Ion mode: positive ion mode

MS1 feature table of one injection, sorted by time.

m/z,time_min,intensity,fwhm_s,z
688.686,15.97,2.8e1,6,-
612.641,15.97,1.6e1,4,-
102.075,15.97,9.8e0,3,-
603.571,15.97,3.4e1,5,-
589.538,15.97,3.3e1,13,-
670.627,15.97,2.5e1,7,-
103.961,15.97,2.3e1,4,-
399.310,15.97,1.8e1,7,-
102.130,15.97,1.7e1,9,-
829.478,15.97,1.6e1,3,-
142.990,15.97,1.6e1,8,-
648.633,15.98,4.4e1,5,-
623.633,15.98,3.5e1,4,-
546.497,15.98,3.1e1,9,-
598.542,15.98,2.8e1,4,-
625.652,15.98,2.6e1,5,-
663.667,15.98,2.5e1,4,-
406.331,15.99,5.2e1,13,-
676.671,15.99,4.4e1,17,-
609.613,15.99,3.9e1,22,-
508.489,15.99,3.2e1,14,-
649.415,15.99,2.9e1,5,-
686.653,15.99,2.8e1,5,-
181.127,15.99,2.6e1,5,-
525.526,15.99,2.2e1,4,-
714.684,15.99,2.0e1,4,-
141.962,15.99,1.6e1,6,-
795.554,15.99,1.4e1,5,-
540.553,16.00,5.3e1,47,-
638.658,16.00,4.9e1,6,-
616.572,16.00,4.5e1,7,-
581.582,16.00,4.0e1,9,-
579.570,16.00,3.7e1,11,-
435.289,16.00,3.1e1,5,-
401.285,16.00,2.6e1,6,-
684.652,16.00,2.2e1,4,-
584.615,16.00,2.1e1,9,-
597.615,16.00,2.1e1,9,-
470.475,16.00,1.1e1,4,-
633.420,16.01,5.0e1,5,-
593.580,16.01,4.6e1,17,-
570.597,16.01,3.0e1,8,-
555.577,16.01,2.7e1,4,-
518.473,16.01,1.8e1,5,-
548.522,16.02,4.7e1,6,-
615.402,16.02,4.2e1,5,-
692.706,16.02,3.0e1,7,-
665.423,16.02,2.6e1,8,-
537.531,16.02,2.5e1,5,-
142.996,16.02,2.2e1,16,-
708.494,16.02,1.3e1,5,-
668.606,16.02,2.1e1,4,-
573.525,16.02,2.0e1,6,-
545.479,16.02,1.6e1,4,-
715.580,16.02,9.5e0,5,-
524.515,16.03,4.7e1,8,1
702.693,16.03,2.6e1,14,-
389.270,16.03,2.4e1,4,-
700.684,16.03,2.2e1,6,-
587.532,16.03,1.9e1,3,-
136.025,16.03,1.3e1,8,-
602.566,16.04,4.3e1,8,-
293.290,16.04,2.6e1,4,-
245.881,16.04,2.2e1,11,-
494.471,16.04,2.1e1,5,-
250.179,16.04,1.7e1,5,-
728.713,16.04,1.3e1,7,-
495.464,16.04,1.2e1,8,-
693.725,16.04,1.1e1,3,-
631.595,16.05,3.2e1,10,-
629.579,16.05,2.8e1,5,-
521.494,16.05,1.6e1,6,-
644.614,16.06,4.4e1,5,-
664.669,16.06,3.9e1,9,-
549.521,16.06,2.8e1,10,-
511.503,16.06,2.2e1,7,-
385.293,16.06,2.1e1,4,-
273.173,16.06,1.7e1,4,-
626.667,16.06,1.6e1,6,-
584.513,16.06,1.5e1,3,-
452.409,16.06,1.2e1,5,-
579.557,16.07,3.9e1,5,-
666.675,16.07,3.6e1,8,-
548.516,16.07,3.6e1,4,-
647.617,16.07,3.1e1,11,-
575.525,16.07,2.9e1,3,-
541.557,16.07,2.0e1,7,-
590.563,16.08,5.5e1,14,-
596.609,16.08,4.6e1,10,-
607.596,16.08,3.8e1,9,-
572.518,16.08,2.6e1,4,-
547.502,16.08,2.4e1,20,-
112.091,16.08,2.2e1,8,-
407.331,16.08,2.1e1,8,-
618.447,16.08,1.4e1,3,-
115.967,16.08,1.1e1,9,-
789.521,16.08,1.1e1,5,-
512.506,16.08,3.8e1,4,-
628.579,16.08,3.1e1,7,-
520.489,16.08,3.0e1,16,-
615.559,16.08,2.5e1,3,-
558.499,16.08,2.0e1,3,-
519.443,16.08,1.5e1,3,-
751.531,16.08,1.4e1,6,-
763.516,16.08,1.3e1,4,-
170.097,16.08,1.3e1,9,-
650.649,16.09,5.0e1,11,-
577.541,16.09,3.6e1,6,-
560.516,16.09,3.0e1,4,-
555.574,16.09,2.5e1,6,-
583.603,16.09,2.4e1,7,-
284.920,16.09,1.8e1,3,-
544.490,16.09,1.6e1,4,-
610.625,16.10,4.7e1,5,-
146.985,16.10,3.5e1,9,-
686.659,16.10,2.8e1,3,-
577.394,16.10,1.2e1,5,-
632.608,16.11,4.9e1,4,-
614.550,16.11,3.7e1,3,-
663.656,16.11,3.6e1,8,-
357.263,16.11,2.6e1,8,-
601.552,16.11,2.5e1,12,-
492.457,16.11,1.5e1,9,-
101.010,16.11,1.2e1,4,-
664.666,16.12,4.7e1,3,-
217.107,16.12,2.8e1,17,-
680.711,16.12,2.8e1,5,-
812.498,16.12,2.2e1,4,-
696.661,16.12,1.7e1,7,-
484.489,16.12,1.6e1,5,-
493.450,16.12,1.2e1,4,-
554.566,16.13,5.5e1,25,-
579.569,16.13,4.3e1,3,-
553.560,16.13,3.4e1,8,-
656.614,16.13,2.9e1,7,-
691.695,16.13,2.0e1,10,-
381.238,16.13,1.4e1,4,-
630.587,16.14,4.3e1,5,-
672.644,16.14,3.6e1,11,-
633.416,16.14,2.4e1,5,-
113.018,16.14,2.2e1,6,-
536.519,16.14,4.6e1,8,-
603.562,16.14,3.5e1,5,-
551.534,16.14,3.4e1,9,-
563.532,16.14,3.3e1,14,-
583.610,16.14,3.1e1,3,-
663.457,16.14,2.6e1,7,-
496.489,16.14,1.9e1,5,-
136.026,16.14,1.5e1,11,-
651.553,16.14,1.2e1,5,-
505.461,16.14,1.0e1,5,-
648.645,16.15,5.3e1,17,-
630.597,16.15,4.4e1,7,-
625.648,16.15,2.3e1,4,-
393.302,16.15,1.3e1,6,-
676.673,16.16,4.3e1,6,-
644.604,16.16,4.3e1,6,-
665.438,16.16,2.3e1,5,-
542.558,16.16,2.0e1,6,-
715.185,16.16,1.5e1,13,-
632.616,16.17,5.3e1,7,-
574.532,16.17,4.5e1,23,-
607.601,16.17,4.4e1,6,-
141.988,16.17,2.7e1,11,-
661.647,16.17,2.6e1,11,-
526.421,16.17,1.7e1,3,-
703.696,16.17,1.6e1,5,-
452.393,16.17,1.2e1,5,-
605.581,16.18,3.9e1,6,-
577.551,16.18,3.3e1,7,-
706.716,16.18,2.9e1,12,-
570.598,16.18,2.6e1,4,-
228.198,16.18,1.9e1,4,-
707.488,16.18,1.6e1,5,-
567.565,16.19,3.8e1,7,-
690.689,16.19,3.2e1,3,-
551.526,16.19,2.7e1,7,-
547.489,16.19,2.5e1,8,-
573.514,16.19,2.0e1,3,-
637.416,16.19,1.0e1,4,-
575.407,16.19,9.9e0,6,-
602.571,16.19,4.6e1,7,-
615.407,16.19,2.4e1,4,-
556.582,16.19,2.0e1,3,-
569.601,16.19,2.0e1,5,-
718.730,16.19,1.8e1,5,-
482.470,16.19,1.7e1,5,-
440.359,16.19,1.5e1,6,-
143.964,16.20,4.2e1,11,-
588.556,16.20,3.9e1,8,-
182.193,16.20,3.8e1,5,-
510.504,16.20,2.8e1,7,-
498.504,16.20,2.8e1,4,-
665.675,16.20,2.4e1,7,-
675.649,16.20,2.2e1,5,-
470.475,16.20,1.5e1,4,-
575.538,16.21,2.2e1,4,-
682.627,16.21,2.2e1,3,-
663.648,16.21,2.0e1,3,-
415.303,16.21,1.5e1,7,-
478.442,16.21,9.1e0,5,-
565.550,16.22,5.1e1,12,-
624.646,16.22,4.6e1,11,-
602.432,16.22,3.8e1,4,-
619.601,16.22,3.7e1,7,-
642.593,16.22,2.6e1,3,-
700.676,16.22,2.5e1,3,-
523.506,16.22,2.4e1,5,-
641.428,16.22,1.8e1,3,-
734.710,16.22,1.8e1,8,-
584.623,16.22,1.7e1,4,-
583.418,16.23,4.8e1,4,-
549.523,16.23,2.9e1,7,-
112.088,16.23,1.8e1,4,-
715.201,16.23,1.7e1,4,-
665.451,16.23,1.5e1,5,-
729.615,16.23,1.1e1,4,-
610.620,16.24,4.8e1,4,-
621.611,16.24,4.3e1,4,-
591.566,16.24,4.2e1,11,-
589.552,16.24,3.3e1,8,-
537.517,16.24,3.0e1,8,-
385.295,16.24,2.5e1,6,-
571.487,16.24,2.3e1,6,-
615.394,16.24,1.6e1,5,-
105.956,16.24,1.4e1,2,-
101.507,16.24,1.0e1,6,-
664.673,16.25,4.4e1,10,-
553.553,16.25,4.1e1,8,-
551.539,16.25,2.9e1,3,-
571.475,16.25,1.9e1,5,-
496.493,16.25,1.9e1,4,-
485.363,16.25,1.8e1,4,-
595.596,16.25,4.4e1,6,-
548.522,16.25,4.3e1,7,-
182.197,16.25,3.8e1,2,-
588.548,16.25,3.7e1,3,-
647.616,16.25,3.5e1,8,-
623.630,16.25,3.5e1,9,-
676.667,16.25,3.4e1,7,-
525.517,16.25,2.8e1,9,-
569.590,16.25,2.7e1,17,-
526.541,16.25,2.6e1,3,-
587.542,16.25,2.5e1,8,-
507.467,16.25,1.7e1,5,-
184.993,16.26,3.9e1,3,-
605.587,16.26,3.3e1,2,-
597.625,16.26,2.4e1,3,-
528.551,16.26,1.8e1,5,-
685.622,16.26,1.8e1,4,-
335.287,16.26,1.1e1,4,-
579.565,16.27,4.9e1,8,-
341.276,16.27,1.6e1,4,-
543.459,16.27,1.4e1,5,-
689.685,16.27,1.4e1,4,-
129.990,16.27,1.2e1,6,-
538.533,16.28,5.5e1,51,1
672.630,16.28,3.9e1,7,-
544.493,16.28,2.3e1,3,-
541.559,16.28,2.0e1,7,-
505.447,16.28,1.5e1,6,-
662.658,16.29,5.0e1,17,-
602.554,16.29,4.9e1,3,-
601.535,16.29,3.3e1,4,-
615.561,16.29,3.2e1,6,-
512.524,16.29,2.7e1,9,-
730.703,16.29,2.4e1,7,-
497.485,16.29,1.4e1,4,-
355.277,16.29,1.0e1,4,-
630.591,16.30,4.1e1,5,-
546.501,16.30,2.8e1,13,-
273.171,16.30,2.2e1,7,-
487.363,16.30,1.8e1,5,-
112.086,16.30,1.4e1,6,-
607.594,16.30,4.9e1,4,-
633.602,16.30,4.5e1,6,-
567.567,16.30,3.8e1,15,-
702.691,16.30,2.7e1,5,-
556.583,16.30,2.5e1,7,-
605.570,16.31,4.5e1,7,-
587.521,16.31,2.2e1,4,-
445.322,16.31,2.2e1,6,-
542.565,16.31,1.8e1,3,-
559.488,16.31,1.7e1,6,-
492.443,16.31,1.6e1,8,-
768.698,16.31,1.4e1,6,-
661.640,16.32,4.0e1,15,-
536.520,16.32,4.0e1,5,-
429.314,16.32,2.6e1,5,-
496.486,16.32,2.5e1,4,-
716.702,16.32,2.2e1,8,-
399.320,16.32,2.2e1,6,-
484.476,16.32,1.6e1,4,-
658.498,16.32,1.5e1,5,-
380.337,16.32,1.4e1,5,-
574.537,16.33,3.4e1,8,-
401.292,16.33,3.2e1,18,-
565.555,16.33,2.9e1,6,-
555.569,16.33,2.4e1,6,-
660.638,16.34,5.1e1,41,-
574.523,16.34,3.8e1,6,-
143.963,16.34,3.6e1,17,-
522.505,16.34,3.6e1,4,-
577.549,16.34,3.3e1,10,-
555.581,16.34,2.5e1,11,-
508.489,16.34,2.3e1,6,-
392.304,16.34,1.2e1,5,-
499.505,16.34,1.0e1,8,-
637.643,16.35,3.2e1,6,-
143.966,16.35,2.9e1,3,-
575.527,16.35,2.8e1,9,-
480.459,16.35,1.8e1,6,-
487.372,16.35,1.7e1,4,-
170.096,16.35,1.6e1,7,-
667.702,16.35,1.5e1,5,-
648.642,16.35,5.2e1,7,-
621.615,16.35,4.7e1,7,-
609.611,16.35,4.3e1,7,-
659.623,16.35,3.5e1,3,-
560.524,16.35,3.3e1,5,-
572.536,16.35,2.4e1,4,-
693.712,16.35,1.9e1,7,-
633.462,16.35,1.2e1,5,-
582.591,16.36,5.0e1,4,-
596.614,16.36,4.6e1,3,-
645.602,16.36,3.6e1,7,-
534.503,16.36,3.1e1,5,-
539.535,16.36,2.5e1,3,-
521.484,16.36,2.2e1,4,-
535.494,16.36,1.9e1,3,-
500.520,16.36,1.7e1,12,-
105.958,16.36,1.1e1,4,-
406.332,16.37,4.8e1,15,-
615.562,16.37,3.0e1,6,-
558.494,16.37,2.6e1,3,-
407.345,16.37,2.4e1,3,-
327.255,16.37,2.0e1,7,-
562.535,16.38,4.5e1,13,-
652.663,16.38,4.0e1,12,-
579.558,16.38,4.0e1,7,-
526.531,16.38,3.6e1,8,-
357.264,16.38,3.4e1,10,-
647.607,16.38,3.2e1,4,-
643.572,16.38,2.8e1,6,-
103.959,16.38,2.6e1,37,-
561.511,16.38,2.4e1,7,-
217.108,16.38,2.4e1,4,-
700.678,16.38,2.3e1,6,-
413.279,16.38,2.2e1,5,-
528.545,16.38,1.6e1,5,-
506.476,16.38,1.6e1,3,-
664.657,16.39,4.8e1,6,-
537.525,16.39,3.2e1,6,-
657.616,16.39,2.6e1,3,-
533.487,16.39,2.2e1,7,-
613.543,16.39,2.2e1,4,-
527.543,16.39,1.9e1,5,-
674.656,16.40,4.8e1,29,-
662.657,16.40,4.4e1,3,-
540.553,16.40,3.4e1,7,-
670.615,16.40,3.2e1,6,1
625.638,16.40,2.7e1,7,-
682.644,16.40,2.7e1,5,-
415.301,16.40,2.2e1,10,-
457.330,16.40,1.5e1,3,-
649.645,16.41,4.1e1,9,-
591.564,16.41,3.5e1,4,-
601.545,16.41,2.7e1,4,-
611.627,16.41,2.4e1,4,-
525.506,16.41,2.3e1,4,-
243.886,16.41,1.9e1,6,-
679.443,16.41,1.6e1,2,-
149.027,16.41,1.5e1,8,-
519.470,16.41,1.4e1,11,-
379.313,16.41,1.1e1,6,-
146.983,16.41,3.6e1,6,-
547.501,16.41,2.8e1,14,-
927.238,16.41,2.0e1,7,-
764.508,16.41,1.8e1,4,-
701.672,16.41,1.6e1,4,-
124.089,16.41,1.3e1,4,-
145.959,16.41,1.0e1,6,-
658.626,16.42,4.3e1,8,-
524.507,16.42,4.0e1,6,-
601.529,16.42,3.2e1,10,-
672.632,16.42,3.0e1,5,-
734.678,16.42,1.7e1,5,-
598.640,16.42,1.1e1,4,-
593.579,16.43,4.6e1,19,-
696.671,16.43,2.4e1,4,-
525.518,16.43,2.3e1,7,-
391.290,16.43,1.7e1,6,-
596.604,16.44,5.4e1,4,-
413.274,16.44,3.2e1,3,-
313.238,16.44,2.5e1,6,-
506.464,16.44,2.1e1,3,-
641.558,16.44,1.9e1,4,-
341.260,16.44,1.8e1,4,-
136.023,16.44,1.7e1,9,-
761.730,16.44,1.4e1,5,-
